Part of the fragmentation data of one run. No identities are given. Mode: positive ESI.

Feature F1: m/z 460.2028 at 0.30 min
254.0873/0.262; 145.0504/0.033; 136.0617/0.032; 127.0375/0.098; 120.0652/0.031; 119.0908/0.097; 118.0870/1.000; 73.0854/0.030; 72.0821/0.327

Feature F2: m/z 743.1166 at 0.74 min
623.0316/0.153; 622.0297/1.000; 122.0971/0.140; 105.0712/0.106

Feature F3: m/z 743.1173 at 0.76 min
623.0295/0.163; 622.0287/1.000; 619.1326/0.058; 540.0038/0.047; 347.0609/0.064; 291.1018/0.180; 145.0353/0.053; 122.0954/0.172; 105.0702/0.194

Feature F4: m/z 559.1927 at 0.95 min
317.1040/0.063; 206.0976/0.069; 205.0980/0.286; 189.0736/0.155; 188.0709/1.000; 159.0927/0.054; 146.0598/0.093

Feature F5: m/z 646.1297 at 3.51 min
622.0239/0.086; 546.2678/0.075; 488.0904/0.122; 487.0839/1.000; 433.1856/0.110; 395.0358/0.065; 325.0295/0.068; 303.0486/0.118; 270.1205/0.134; 213.1001/0.065; 181.0488/0.070; 175.0718/0.063; 163.0409/0.074; 156.0777/0.079

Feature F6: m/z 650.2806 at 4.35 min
650.2795/0.133; 585.1337/0.084; 509.2133/0.070; 508.2085/0.259; 483.2325/0.262; 482.2292/1.000; 433.1941/0.046; 368.1383/0.070; 367.1305/0.159; 342.1557/0.160; 341.1497/0.354; 328.1389/0.070; 327.1351/0.318; 287.1411/0.048

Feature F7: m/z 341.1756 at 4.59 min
217.1212/0.074; 185.0955/0.074; 177.0919/0.087; 177.0508/0.096; 176.0851/0.041; 163.0756/0.377; 159.0790/0.106; 151.0714/0.041; 145.0604/0.106; 145.0306/0.099; 138.0645/0.086; 137.0597/1.000; 131.0494/0.218; 103.0530/0.054

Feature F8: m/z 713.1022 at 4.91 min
699.2679/0.358; 577.2085/0.201; 576.2004/0.468; 551.2243/0.209; 550.2181/1.000; 536.2047/0.213; 506.2307/0.242; 464.2260/0.147; 401.1387/0.177; 385.1378/0.199; 383.1277/0.185; 337.1202/0.470; 299.1415/0.168; 148.0751/0.148

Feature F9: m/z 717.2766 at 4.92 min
700.2689/0.195; 699.2656/0.394; 577.2023/0.280; 576.1983/0.365; 551.2202/0.353; 550.2197/1.000; 536.2044/0.201; 401.1327/0.222; 385.1408/0.252; 337.1186/0.466; 325.1194/0.192; 299.1397/0.183; 252.0851/0.176; 148.0758/0.215

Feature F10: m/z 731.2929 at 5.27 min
700.2671/0.443; 699.2647/0.967; 609.2293/0.349; 608.2252/0.333; 578.2088/0.389; 577.2045/0.854; 576.1979/1.000; 536.2003/0.505; 460.1889/0.233; 448.1878/0.243; 338.1238/0.246; 337.1191/0.976; 325.1194/0.290; 204.0667/0.382

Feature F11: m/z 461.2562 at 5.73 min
314.6674/0.076; 314.1656/0.171; 287.0831/0.049; 270.0731/0.064; 269.0703/0.553; 264.1196/0.097; 252.0645/0.056; 251.0598/0.445; 244.1048/0.056; 233.0487/0.130; 214.0765/0.106; 194.0610/0.096; 138.0635/0.092; 137.0602/1.000

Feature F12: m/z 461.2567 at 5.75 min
314.6619/0.054; 314.1650/0.102; 287.0818/0.047; 270.0775/0.082; 269.0700/0.536; 264.1193/0.063; 253.0668/0.040; 252.0626/0.049; 251.0592/0.473; 233.0487/0.096; 214.0741/0.064; 194.0599/0.073; 138.0636/0.129; 137.0599/1.000

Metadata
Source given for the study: food metagenome
Acquired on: maXis
Study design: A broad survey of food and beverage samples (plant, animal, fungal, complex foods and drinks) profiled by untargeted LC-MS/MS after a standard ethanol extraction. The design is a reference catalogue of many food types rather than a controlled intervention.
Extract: ethanol-water (19:1)
Setting: solid material, frozen
Method: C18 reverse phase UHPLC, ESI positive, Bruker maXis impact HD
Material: Mushrooms_cooked_from_fresh_NS_as_to_fat_added_in_cooking
Food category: food_source_plant
Dataset: GFOP - Food - Beverage - Data set 1
Keywords: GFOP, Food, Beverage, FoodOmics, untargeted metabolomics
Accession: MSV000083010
